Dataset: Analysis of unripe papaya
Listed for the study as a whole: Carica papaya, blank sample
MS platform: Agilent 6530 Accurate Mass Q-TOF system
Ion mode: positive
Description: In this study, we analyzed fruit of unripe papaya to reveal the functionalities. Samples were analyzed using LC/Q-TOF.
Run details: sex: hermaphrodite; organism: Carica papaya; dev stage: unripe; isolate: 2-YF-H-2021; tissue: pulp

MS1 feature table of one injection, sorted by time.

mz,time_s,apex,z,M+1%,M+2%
727.609,2284,1.4e3,-,-,-
444.389,2284,2.3e3,1,45,-
616.449,2284,1.4e3,-,-,-
764.520,2284,1.7e3,1,51,-
714.587,2285,1.5e3,-,-,-
312.357,2285,1.3e3,-,-,-
535.398,2285,2.5e3,1,32,-
740.631,2285,1.4e3,-,-,-
449.326,2285,1.3e3,-,-,-
427.372,2285,3.7e3,1,36,-
682.530,2285,1.5e3,1,66,-
786.587,2285,1.4e3,-,-,-
244.189,2286,2.3e3,1,18,-
535.897,2286,1.7e3,-,-,-
516.421,2287,1.5e3,-,-,-
172.098,2288,2.2e3,-,-,-
674.478,2288,1.9e3,-,-,-
628.375,2288,2.4e3,-,-,-
179.069,2288,1.4e3,-,-,-
239.129,2289,3.2e3,-,-,-
686.553,2289,1.7e3,-,-,-
364.252,2289,1.6e3,-,-,-
740.624,2289,1.4e3,-,-,-
513.884,2289,1.7e3,-,-,-
616.457,2289,1.3e3,-,-,-
516.416,2290,1.5e3,-,-,-
700.566,2290,1.4e3,-,-,-
660.486,2290,1.3e3,-,-,-
513.386,2291,2.7e3,-,-,-
629.191,2292,4.2e3,-,-,-
630.189,2292,2.9e3,1,44,-
226.177,2292,1.7e3,-,-,-
631.187,2292,1.7e3,1,44,-
371.098,2293,1.4e3,-,-,-
941.611,2293,1.7e3,1,65,-
779.227,2293,1.4e3,-,-,-
572.432,2294,1.5e3,-,-,-
628.372,2294,1.9e3,-,-,-
239.127,2294,4.2e3,-,-,-
937.659,2294,3.2e3,1,37,11
